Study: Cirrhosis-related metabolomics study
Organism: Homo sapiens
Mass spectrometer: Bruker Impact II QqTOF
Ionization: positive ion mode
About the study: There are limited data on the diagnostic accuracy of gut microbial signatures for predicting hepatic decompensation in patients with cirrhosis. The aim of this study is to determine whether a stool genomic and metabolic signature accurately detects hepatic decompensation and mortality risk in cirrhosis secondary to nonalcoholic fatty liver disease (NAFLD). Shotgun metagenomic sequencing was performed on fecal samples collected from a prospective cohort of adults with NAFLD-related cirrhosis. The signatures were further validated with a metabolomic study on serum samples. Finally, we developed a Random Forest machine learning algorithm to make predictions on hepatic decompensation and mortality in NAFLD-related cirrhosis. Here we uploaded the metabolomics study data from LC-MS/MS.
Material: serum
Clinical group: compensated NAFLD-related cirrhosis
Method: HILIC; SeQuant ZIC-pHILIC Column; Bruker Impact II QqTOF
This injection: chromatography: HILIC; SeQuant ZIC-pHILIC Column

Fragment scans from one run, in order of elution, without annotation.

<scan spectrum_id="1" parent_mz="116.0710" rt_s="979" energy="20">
<mz_array>70.0647</mz_array>
<intensity_array>1.000</intensity_array>
</scan>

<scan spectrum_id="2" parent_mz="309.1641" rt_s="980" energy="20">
<mz_array>84.0797 309.1668</mz_array>
<intensity_array>1.000 0.890</intensity_array>
</scan>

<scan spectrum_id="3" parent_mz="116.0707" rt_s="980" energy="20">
<mz_array>70.0651</mz_array>
<intensity_array>1.000</intensity_array>
</scan>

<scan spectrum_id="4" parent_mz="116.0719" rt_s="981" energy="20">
<mz_array>70.0652</mz_array>
<intensity_array>1.000</intensity_array>
</scan>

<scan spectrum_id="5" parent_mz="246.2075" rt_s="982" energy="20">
<mz_array>88.0753 246.2070</mz_array>
<intensity_array>0.359 1.000</intensity_array>
</scan>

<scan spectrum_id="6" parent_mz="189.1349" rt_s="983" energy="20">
<mz_array>84.0808</mz_array>
<intensity_array>1.000</intensity_array>
</scan>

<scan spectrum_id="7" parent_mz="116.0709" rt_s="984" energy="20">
<mz_array>70.0649 116.0701</mz_array>
<intensity_array>1.000 0.150</intensity_array>
</scan>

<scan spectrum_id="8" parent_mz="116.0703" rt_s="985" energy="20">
<mz_array>70.0651 116.0707</mz_array>
<intensity_array>1.000 0.118</intensity_array>
</scan>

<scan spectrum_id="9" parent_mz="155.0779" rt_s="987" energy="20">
<mz_array>110.0713</mz_array>
<intensity_array>1.000</intensity_array>
</scan>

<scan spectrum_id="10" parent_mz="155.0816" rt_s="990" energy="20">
<mz_array>110.0718</mz_array>
<intensity_array>1.000</intensity_array>
</scan>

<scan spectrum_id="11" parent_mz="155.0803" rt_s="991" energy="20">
<mz_array>110.0714</mz_array>
<intensity_array>1.000</intensity_array>
</scan>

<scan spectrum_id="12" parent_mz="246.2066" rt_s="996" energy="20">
<mz_array>70.0646 116.0697 133.0978 246.2062</mz_array>
<intensity_array>0.329 0.344 0.237 1.000</intensity_array>
</scan>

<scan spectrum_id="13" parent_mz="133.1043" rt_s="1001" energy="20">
<mz_array>70.0651 71.0685 115.0870 116.0709</mz_array>
<intensity_array>1.000 0.040 0.021 0.160</intensity_array>
</scan>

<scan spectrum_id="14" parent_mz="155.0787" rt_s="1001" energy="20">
<mz_array>110.0707</mz_array>
<intensity_array>1.000</intensity_array>
</scan>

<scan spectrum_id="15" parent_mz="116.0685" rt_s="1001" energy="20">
<mz_array>70.0651 71.0687 116.0710</mz_array>
<intensity_array>1.000 0.060 0.083</intensity_array>
</scan>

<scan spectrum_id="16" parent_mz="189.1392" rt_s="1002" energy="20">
<mz_array>67.0547 84.0807 126.1027 130.0866 144.1139 172.1079 189.1357</mz_array>
<intensity_array>0.087 1.000 0.104 0.175 0.585 0.117 0.685</intensity_array>
</scan>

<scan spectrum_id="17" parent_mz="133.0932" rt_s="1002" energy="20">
<mz_array>70.0652 71.0686 116.0710</mz_array>
<intensity_array>1.000 0.049 0.183</intensity_array>
</scan>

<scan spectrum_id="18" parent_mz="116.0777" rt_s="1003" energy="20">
<mz_array>70.0651 71.0683</mz_array>
<intensity_array>1.000 0.058</intensity_array>
</scan>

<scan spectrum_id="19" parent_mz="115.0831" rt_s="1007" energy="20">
<mz_array>70.0650 71.0685</mz_array>
<intensity_array>1.000 0.041</intensity_array>
</scan>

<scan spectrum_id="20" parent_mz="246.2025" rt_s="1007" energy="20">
<mz_array>246.2054</mz_array>
<intensity_array>1.000</intensity_array>
</scan>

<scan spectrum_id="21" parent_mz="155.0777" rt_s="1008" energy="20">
<mz_array>110.0727</mz_array>
<intensity_array>1.000</intensity_array>
</scan>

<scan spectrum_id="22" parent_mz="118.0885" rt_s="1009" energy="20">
<mz_array>70.0651 118.0864</mz_array>
<intensity_array>1.000 0.923</intensity_array>
</scan>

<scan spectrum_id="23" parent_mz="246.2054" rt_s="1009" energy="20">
<mz_array>133.0984 246.2071</mz_array>
<intensity_array>0.299 1.000</intensity_array>
</scan>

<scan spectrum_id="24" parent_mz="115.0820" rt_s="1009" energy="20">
<mz_array>70.0650</mz_array>
<intensity_array>1.000</intensity_array>
</scan>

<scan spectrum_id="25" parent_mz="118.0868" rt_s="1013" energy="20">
<mz_array>70.0652 118.0867</mz_array>
<intensity_array>0.583 1.000</intensity_array>
</scan>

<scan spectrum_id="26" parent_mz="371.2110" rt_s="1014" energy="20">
<mz_array>197.0999</mz_array>
<intensity_array>1.000</intensity_array>
</scan>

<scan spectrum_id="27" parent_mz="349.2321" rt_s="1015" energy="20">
<mz_array>175.1195</mz_array>
<intensity_array>1.000</intensity_array>
</scan>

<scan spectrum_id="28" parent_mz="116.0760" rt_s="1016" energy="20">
<mz_array>70.0651</mz_array>
<intensity_array>1.000</intensity_array>
</scan>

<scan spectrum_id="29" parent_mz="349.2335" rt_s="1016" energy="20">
<mz_array>175.1190</mz_array>
<intensity_array>1.000</intensity_array>
</scan>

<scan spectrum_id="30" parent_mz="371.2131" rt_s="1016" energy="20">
<mz_array>197.1017</mz_array>
<intensity_array>1.000</intensity_array>
</scan>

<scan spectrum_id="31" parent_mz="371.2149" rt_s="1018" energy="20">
<mz_array>197.1013</mz_array>
<intensity_array>1.000</intensity_array>
</scan>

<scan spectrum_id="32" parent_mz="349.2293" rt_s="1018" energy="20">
<mz_array>175.1192 176.1212</mz_array>
<intensity_array>1.000 0.098</intensity_array>
</scan>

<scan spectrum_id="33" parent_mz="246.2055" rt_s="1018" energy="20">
<mz_array>246.2069</mz_array>
<intensity_array>1.000</intensity_array>
</scan>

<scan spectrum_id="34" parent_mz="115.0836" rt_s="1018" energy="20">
<mz_array>70.0652</mz_array>
<intensity_array>1.000</intensity_array>
</scan>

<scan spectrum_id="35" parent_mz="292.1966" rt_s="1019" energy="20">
<mz_array>118.0866 175.1191</mz_array>
<intensity_array>1.000 0.434</intensity_array>
</scan>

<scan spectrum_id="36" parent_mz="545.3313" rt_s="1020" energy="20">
<mz_array>197.1002 371.2124</mz_array>
<intensity_array>0.655 1.000</intensity_array>
</scan>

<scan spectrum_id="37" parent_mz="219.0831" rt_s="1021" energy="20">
<mz_array>98.9751 219.0832</mz_array>
<intensity_array>1.000 0.822</intensity_array>
</scan>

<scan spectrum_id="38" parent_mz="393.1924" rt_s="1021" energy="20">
<mz_array>219.0824</mz_array>
<intensity_array>1.000</intensity_array>
</scan>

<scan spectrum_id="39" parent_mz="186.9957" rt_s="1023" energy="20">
<mz_array>104.9925</mz_array>
<intensity_array>1.000</intensity_array>
</scan>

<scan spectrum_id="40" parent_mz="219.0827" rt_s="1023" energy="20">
<mz_array>98.9750 219.0820</mz_array>
<intensity_array>0.654 1.000</intensity_array>
</scan>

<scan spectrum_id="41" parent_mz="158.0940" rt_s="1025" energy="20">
<mz_array>98.9749</mz_array>
<intensity_array>1.000</intensity_array>
</scan>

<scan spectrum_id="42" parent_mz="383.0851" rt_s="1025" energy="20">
<mz_array>219.0837</mz_array>
<intensity_array>1.000</intensity_array>
</scan>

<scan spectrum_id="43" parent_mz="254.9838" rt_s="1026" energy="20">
<mz_array>90.9768 104.9925 172.9793 186.9962</mz_array>
<intensity_array>0.220 1.000 0.031 0.049</intensity_array>
</scan>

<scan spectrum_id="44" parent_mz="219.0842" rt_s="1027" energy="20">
<mz_array>86.9928 159.0512 177.0614 219.0825</mz_array>
<intensity_array>0.126 0.469 0.324 1.000</intensity_array>
</scan>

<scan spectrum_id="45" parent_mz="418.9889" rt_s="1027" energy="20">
<mz_array>90.9765 104.9925 172.9802 186.9954 219.0836 254.9827 255.9850 268.9983</mz_array>
<intensity_array>0.099 1.000 0.101 0.462 0.033 0.324 0.031 0.390</intensity_array>
</scan>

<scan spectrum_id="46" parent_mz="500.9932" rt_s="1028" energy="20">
<mz_array>90.9765 104.9922 172.9800 186.9954 187.9990 219.0827 254.9829 268.9987 270.0029 336.9840 351.0013 418.9885 433.0034 500.9937</mz_array>
<intensity_array>0.045 0.668 0.110 0.736 0.045 0.038 0.522 1.000 0.069 0.089 0.092 0.320 0.190 0.066</intensity_array>
</scan>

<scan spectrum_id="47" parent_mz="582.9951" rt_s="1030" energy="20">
<mz_array>104.9928 172.9798 186.9958 254.9828 268.9986 270.0028 351.0025 418.9888 419.9919 433.0048 434.0101 500.9928 501.9990 515.0114 582.9942</mz_array>
<intensity_array>0.220 0.056 0.294 0.288 1.000 0.061 0.046 0.341 0.033 0.335 0.042 0.240 0.039 0.109 0.057</intensity_array>
</scan>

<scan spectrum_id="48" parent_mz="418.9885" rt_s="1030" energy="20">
<mz_array>90.9768 104.9924 172.9798 186.9953 254.9823 268.9983 270.0019</mz_array>
<intensity_array>0.061 1.000 0.094 0.465 0.361 0.387 0.029</intensity_array>
</scan>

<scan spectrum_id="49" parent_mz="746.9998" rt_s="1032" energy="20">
<mz_array>104.9927 186.9933 254.9826 268.9977 351.0018 418.9897 433.0040 434.0092 500.9911 501.9975 515.0084 516.0093 582.9949 584.0031 597.0070 664.9969 679.0201 747.0054</mz_array>
<intensity_array>0.079 0.116 0.235 1.000 0.152 0.398 0.764 0.091 0.461 0.085 0.492 0.123 0.430 0.099 0.216 0.195 0.074 0.237</intensity_array>
</scan>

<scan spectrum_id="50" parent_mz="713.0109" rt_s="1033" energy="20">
<mz_array>104.9929 186.9941 254.9823 268.9983 351.0001 383.0878 418.9931 433.0050 500.9935 515.0081 516.0132 547.0938 582.9971 597.0118 664.9985 679.0182</mz_array>
<intensity_array>0.097 0.142 0.117 1.000 0.198 0.124 0.136 0.780 0.250 0.820 0.153 0.121 0.120 0.237 0.092 0.094</intensity_array>
</scan>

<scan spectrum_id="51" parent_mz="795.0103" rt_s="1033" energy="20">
<mz_array>268.9981 351.0015 418.9883 433.0047 434.0105 500.9920 515.0073 516.0125 582.9890 597.0100 664.9946 679.0137</mz_array>
<intensity_array>0.644 0.183 0.189 0.707 0.125 0.303 1.000 0.141 0.156 0.320 0.125 0.224</intensity_array>
</scan>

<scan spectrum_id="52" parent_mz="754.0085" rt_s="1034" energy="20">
<mz_array>186.9971 254.9827 268.9981 270.0045 350.9978 418.9885 433.0045 434.0045 500.9955 515.0090 516.0164 582.9957 597.0094 665.0022 679.0140 747.0033</mz_array>
<intensity_array>0.193 0.171 1.000 0.096 0.216 0.202 0.982 0.110 0.385 0.952 0.177 0.153 0.200 0.156 0.226 0.119</intensity_array>
</scan>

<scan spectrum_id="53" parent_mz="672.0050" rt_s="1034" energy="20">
<mz_array>104.9924 186.9958 254.9836 268.9980 270.0007 336.9861 351.0013 418.9926 433.0038 434.0087 500.9908 515.0085 516.0121 582.9943 597.0098 664.9995</mz_array>
<intensity_array>0.157 0.215 0.163 1.000 0.074 0.053 0.144 0.126 0.604 0.069 0.257 0.535 0.104 0.075 0.097 0.087</intensity_array>
</scan>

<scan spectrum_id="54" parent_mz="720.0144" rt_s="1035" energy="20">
<mz_array>104.9924 186.9955 268.9986 270.0007 351.0012 433.0031 434.0077 515.0084 516.0128 597.0119 598.0125 679.0129</mz_array>
<intensity_array>0.082 0.152 1.000 0.086 0.145 0.843 0.079 0.891 0.146 0.244 0.049 0.132</intensity_array>
</scan>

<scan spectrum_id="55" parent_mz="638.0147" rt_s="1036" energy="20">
<mz_array>104.9921 186.9953 268.9980 270.0023 271.0005 351.0012 433.0044 434.0072 435.0079 515.0082 516.0126 517.0125 597.0098 598.0177</mz_array>
<intensity_array>0.156 0.235 1.000 0.072 0.020 0.138 0.616 0.059 0.020 0.589 0.063 0.020 0.178 0.030</intensity_array>
</scan>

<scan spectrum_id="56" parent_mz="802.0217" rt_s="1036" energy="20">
<mz_array>186.9949 268.9975 351.0001 433.0055 434.0090 515.0078 516.0101 597.0122 598.0118 679.0150 761.0188</mz_array>
<intensity_array>0.084 0.604 0.191 0.693 0.080 1.000 0.106 0.439 0.107 0.273 0.184</intensity_array>
</scan>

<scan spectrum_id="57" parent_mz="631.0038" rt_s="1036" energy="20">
<mz_array>104.9922 186.9956 219.0815 254.9813 268.9982 270.0036 351.0005 383.0887 418.9901 433.0049 434.0083 465.0964 500.9907 515.0082 516.0154 547.0920 583.0009 597.0129</mz_array>
<intensity_array>0.148 0.295 0.070 0.136 1.000 0.071 0.117 0.084 0.121 0.473 0.091 0.041 0.148 0.302 0.057 0.040 0.077 0.103</intensity_array>
</scan>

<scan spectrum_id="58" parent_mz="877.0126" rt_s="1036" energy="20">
<mz_array>268.9982 418.9894 433.0051 500.9875 515.0071 582.9966 597.0099 664.9933 679.0146 747.0026 761.0174 829.0100</mz_array>
<intensity_array>0.506 0.241 0.670 0.243 1.000 0.184 0.435 0.161 0.332 0.152 0.172 0.158</intensity_array>
</scan>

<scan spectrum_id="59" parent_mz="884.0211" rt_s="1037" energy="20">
<mz_array>268.9978 351.0012 433.0051 434.0038 515.0078 516.0095 597.0125 679.0145 761.0186 843.0210</mz_array>
<intensity_array>0.378 0.100 0.583 0.088 1.000 0.153 0.315 0.334 0.211 0.238</intensity_array>
</scan>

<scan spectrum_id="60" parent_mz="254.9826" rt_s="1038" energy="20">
<mz_array>90.9765 104.9925 105.9951 172.9803 186.9966</mz_array>
<intensity_array>0.243 1.000 0.025 0.051 0.049</intensity_array>
</scan>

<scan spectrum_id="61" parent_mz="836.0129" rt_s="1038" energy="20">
<mz_array>268.9979 350.9991 418.9876 433.0052 434.0098 500.9910 515.0070 516.0139 582.9958 597.0071 664.9941 679.0164 746.9997 761.0270 828.9939</mz_array>
<intensity_array>0.581 0.095 0.112 0.599 0.075 0.252 1.000 0.076 0.117 0.288 0.144 0.203 0.090 0.089 0.093</intensity_array>
</scan>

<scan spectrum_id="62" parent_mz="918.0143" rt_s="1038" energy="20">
<mz_array>268.9979 433.0046 500.9895 515.0089 516.0125 582.9971 597.0104 664.9979 679.0158 746.9976 761.0153 829.0052 843.0272</mz_array>
<intensity_array>0.505 0.720 0.252 1.000 0.194 0.138 0.357 0.126 0.461 0.129 0.269 0.172 0.245</intensity_array>
</scan>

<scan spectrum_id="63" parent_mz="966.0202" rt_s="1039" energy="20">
<mz_array>268.9980 351.0028 433.0036 515.0091 516.0150 597.0128 679.0101 761.0160 843.0165 925.0225</mz_array>
<intensity_array>0.288 0.130 0.571 1.000 0.129 0.407 0.459 0.371 0.536 0.229</intensity_array>
</scan>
